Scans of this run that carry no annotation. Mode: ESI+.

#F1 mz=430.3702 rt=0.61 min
214.9181 100
344.8760 52
140.9174 26
170.9287 18
84.9607 12
282.9042 5
214.2412 5
362.8805 4
186.9234 3

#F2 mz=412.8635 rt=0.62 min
282.9055 100
214.9171 82
344.8813 54
208.9397 29
145.0204 26
412.8592 26
170.9261 18
247.0500 18
140.9151 15
229.0450 8
169.0177 7
110.9757 5

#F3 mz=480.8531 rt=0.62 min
214.9189 100
282.9049 71
412.8644 60
350.8893 30
350.9047 30
344.8743 30
140.9174 16
170.9251 13
213.0109 13
198.9368 13
350.8462 13
228.9306 10
389.0810 9
276.8294 8
218.9098 7
216.9144 7
435.0774 5
90.9766 4
215.9326 3

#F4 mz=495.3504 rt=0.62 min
449.0578 100
214.9171 53
166.9613 48
226.9840 45
238.9737 32
344.8852 19
329.0070 17
140.9179 13
180.9683 12
252.9869 12
178.9655 10
474.8492 8
170.9342 7
344.8734 7
198.9727 5
329.0267 5
450.0556 4
341.0031 3
339.9242 3
283.0196 3

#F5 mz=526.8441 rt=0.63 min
365.1158 100
214.9196 98
365.0958 63
436.9000 55
282.9059 36
234.9989 30
280.8981 22
203.0544 19
279.9933 17
526.8455 15
421.0437 13
344.8624 12
240.9373 10
170.9282 4
140.9218 4

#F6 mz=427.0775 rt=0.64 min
243.0183 100
261.0295 97
182.9970 89
427.0758 62
381.0723 58
98.9761 51
158.9970 38
201.0084 33
321.0515 28
170.9971 21
143.0017 16
140.9866 15
124.9914 11
110.9761 10
231.0179 5
144.9813 5
399.0847 3

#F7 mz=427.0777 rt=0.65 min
243.0186 100
261.0296 99
182.9973 81
381.0725 66
427.0785 57
98.9766 50
158.9976 38
201.0080 30
170.9973 29
321.0497 23
143.0021 16
110.9761 14
140.9865 12
124.9923 11
144.9814 6
152.9870 5
231.0183 5
219.0195 3

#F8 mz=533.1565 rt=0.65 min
362.0978 100
281.0719 35
381.0726 24
272.0659 23
191.0405 19
182.0343 15
261.0308 14
158.9974 9
533.1573 9
243.0169 8
219.0195 8
200.0463 7
441.0943 7
85.0305 6
321.0516 6
170.9972 6
182.9975 5
201.0091 4
145.0515 4
127.0396 4
263.0677 3

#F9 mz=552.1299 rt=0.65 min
552.1293 100
291.0385 69
381.0673 63
180.0023 58
240.0242 48
270.0319 37
210.0123 31
201.0055 25
321.0520 21
149.9922 20
231.0175 20
170.9961 14
158.9949 13
261.0312 10
300.0414 10
164.9961 10
189.0087 9
186.0010 9
249.0265 8
243.0129 8
98.9751 7
134.9861 6
381.0972 6
362.0992 6
146.0215 5
222.0059 5
195.0050 5
281.0721 4
492.0884 4
219.0189 4
140.9865 4
272.0694 4
128.9872 4
381.0458 3
282.0393 3
550.4041 3

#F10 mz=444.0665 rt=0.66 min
444.0661 100
261.0291 61
243.0184 45
158.9966 44
182.9973 35
282.0127 27
201.0084 26
98.9763 25
381.0724 25
170.9980 16
321.0500 12
140.9872 7
110.9773 5
143.0011 5
264.0073 4
213.0105 4
124.9920 3
152.9869 3
219.0217 3
85.0290 2
182.0378 2
221.9936 2
161.9725 2

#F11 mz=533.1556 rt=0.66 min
362.0970 100
281.0710 40
381.0721 30
272.0649 26
191.0387 21
261.0287 18
182.0339 13
243.0173 13
158.9963 11
441.0909 11
219.0172 10
200.0452 9
321.0481 8
85.0296 8
170.9970 7
201.0092 6
127.0393 5
182.9950 4
231.0176 4
97.0294 4
263.0581 4
145.0509 4
146.0227 4

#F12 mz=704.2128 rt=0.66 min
362.0966 100
533.1551 53
281.0715 27
272.0656 16
533.6528 12
191.0396 7
381.0642 6
441.0942 5
182.0338 5
381.0823 5
200.0456 5
263.0621 3
219.0174 3
261.0293 3

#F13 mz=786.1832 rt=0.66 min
444.0659 100
786.1799 31
723.1843 14
381.0718 9
261.0275 9
365.1105 5
282.0129 4
321.0529 3

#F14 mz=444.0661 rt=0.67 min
444.0689 100
261.0300 63
158.9974 49
243.0190 46
182.9968 40
98.9767 33
381.0742 25
282.0160 24
201.0086 22
170.9975 18
321.0485 13
140.9868 9
110.9760 7
124.9922 6
231.0164 5
143.0016 5
219.0192 5
152.9896 4
221.9935 3
263.9989 2

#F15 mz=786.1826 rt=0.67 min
444.0662 100
786.1823 28
723.1860 15
381.0702 10
261.0301 8
365.1062 6
321.0506 4
282.0135 4
243.0182 3

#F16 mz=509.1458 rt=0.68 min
509.1460 100
403.1168 26
417.0423 10
291.0649 9
241.0659 8
261.0249 7
109.0270 4
284.9980 4
129.0189 3
266.0331 2
201.0031 2
127.0420 2
421.1252 1
183.0601 1
85.0305 1

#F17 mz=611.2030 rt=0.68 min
163.0610 100
269.0144 73
145.0490 72
266.0544 61
325.1151 43
381.0742 37
326.0717 34
489.0354 29
85.0278 28
127.0386 24
356.0659 18
548.1492 18
271.0859 12
417.0374 12
261.0425 9
266.0768 6
106.0460 4
99.0443 4

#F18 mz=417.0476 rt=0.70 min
243.0190 100
261.0284 96
182.9969 74
381.0695 70
98.9763 59
201.0094 44
158.9967 43
170.9960 34
321.0515 23
140.9857 16
231.0204 11
124.9927 10
143.0012 10
110.9783 9
264.9762 6
163.0633 6
417.0458 6
180.0030 5
399.0799 4

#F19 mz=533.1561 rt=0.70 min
362.0980 100
281.0740 32
272.0656 25
381.0699 21
191.0399 16
200.0458 12
182.0350 12
243.0187 11
441.0987 10
261.0312 9
321.0543 9
219.0230 8
158.9962 7
85.0294 7
127.0381 5
261.0223 4
171.0009 4
201.0073 4
231.0195 4
279.0410 3

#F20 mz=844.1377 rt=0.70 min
466.0465 100
844.1299 65
502.0042 36
365.1117 31
502.0277 27
439.0187 19
808.1538 17
808.1779 17
360.1661 15
326.1163 15
439.0365 13
243.9744 13
345.9964 11
466.0816 9
163.0619 8
304.0024 7
365.1286 4

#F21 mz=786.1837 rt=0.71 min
444.0657 100
786.1868 33
723.1948 13
381.0695 11
261.0298 9
365.1137 7
321.0507 6
282.0163 6
243.0197 5

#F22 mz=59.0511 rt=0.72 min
43.0209 100
41.0438 10
42.0126 7
42.0263 6

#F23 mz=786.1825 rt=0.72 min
444.0667 100
786.1742 20
381.0667 12
261.0287 10
282.0139 7
723.1994 6
243.0198 5
723.1760 5
723.2255 3
145.0487 3

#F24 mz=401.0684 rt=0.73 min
245.0513 100
167.0295 51
143.0181 48
227.0398 40
365.1012 34
155.0228 25
85.0312 24
305.0767 15
127.0383 15
109.0138 14
239.0120 14
81.0331 12
185.0296 6
139.0237 5

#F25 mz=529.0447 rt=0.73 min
365.1028 100
466.0398 42
187.0322 19
112.9992 18
203.0509 18
183.9566 17
243.9740 9
444.0737 8
346.0039 5
158.9927 5
243.0226 5
98.9772 5
285.9858 4

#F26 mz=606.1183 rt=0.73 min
321.0528 100
261.0287 54
243.0194 48
606.1131 48
444.0633 43
405.0641 32
381.0702 31
423.0981 19
365.1126 13
261.0479 7
543.1091 5

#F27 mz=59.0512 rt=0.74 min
43.0205 100
42.0136 10
41.0390 10
53.0043 7
44.0311 3

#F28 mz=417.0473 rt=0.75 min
381.0674 100
261.0254 91
182.9985 80
243.0171 80
158.9973 57
98.9766 57
170.9948 45
201.0064 37
417.0533 33
110.9758 20
381.0883 12
142.9984 10
140.9853 10
124.9891 9
321.0516 5

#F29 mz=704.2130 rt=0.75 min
362.0974 100
360.1446 49
533.1463 41
362.1540 34
163.0575 29
327.1158 22
533.6480 20
325.1113 20
281.0672 17
361.1583 16
85.0333 14
381.0891 13
164.0645 11
326.1160 10
109.0227 9
145.0491 8
127.0420 7
163.0695 7
444.0560 7
327.1384 6
281.0825 6
272.0715 5
146.0513 5
272.0610 4
198.1052 3

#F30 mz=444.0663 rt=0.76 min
444.0660 100
261.0290 59
158.9977 47
182.9964 46
98.9761 41
243.0167 33
381.0688 32
201.0070 31
282.0121 28
170.9979 24
321.0506 13
110.9766 10
143.0042 9
140.9874 7
152.9872 5
124.9912 4
231.0139 3
85.0305 3
273.0310 2
177.0858 2
279.0392 2
68.9669 2
221.9901 2

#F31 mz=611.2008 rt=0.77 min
163.0591 100
325.1098 95
355.0744 68
145.0550 49
85.0271 48
261.0278 33
266.9992 26
127.0377 9
489.0585 9
145.0461 7
87.0429 4

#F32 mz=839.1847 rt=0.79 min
759.1654 100
444.0641 88
723.1816 76
417.0522 24
786.1705 24
381.0719 20
360.1509 18
723.2374 14
365.1031 12
441.0957 11
321.0561 11
787.1855 9
325.1145 8
786.2019 7
243.0294 7
365.1162 5
261.0356 4
145.0490 4

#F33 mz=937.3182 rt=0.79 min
325.1182 100
360.1546 38
365.1088 27
505.1817 19
326.1327 15
163.0600 15
365.0907 11
786.1722 8
204.0789 4
145.0464 3

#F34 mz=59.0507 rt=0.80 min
43.0205 100
42.0130 13
59.0502 5

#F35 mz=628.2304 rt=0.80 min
286.1149 100
360.1439 68
163.0613 52
145.0514 42
85.0284 21
444.0681 21
325.1157 18
127.0408 15
163.0749 13
360.1617 12
286.0015 11
261.0276 11
243.0195 5

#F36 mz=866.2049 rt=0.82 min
444.0692 100
786.1722 66
786.2059 31
723.2000 13
365.0999 10
381.0716 8
261.0302 5
145.0553 5
321.0451 5
441.0822 4

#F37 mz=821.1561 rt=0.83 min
479.0377 100
479.0893 12
316.9946 3

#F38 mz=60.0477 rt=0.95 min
42.0375 100
43.0213 93
44.0162 18
60.0457 12
44.0525 10
44.0239 8
40.0280 3

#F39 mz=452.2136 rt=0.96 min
290.1638 100
452.2116 92
188.0945 20
272.1564 7

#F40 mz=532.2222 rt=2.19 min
247.1225 100
71.0518 29
109.0303 20
247.1048 15
99.0434 15
97.0314 14
215.0900 14
192.0725 14
127.0447 6

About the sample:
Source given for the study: unidentified soil organisms
MS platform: TripleTOF 5600
Material: soil
Method: positive mode, TripleTOF 5600
Study: Nitrogen deposition soil samples
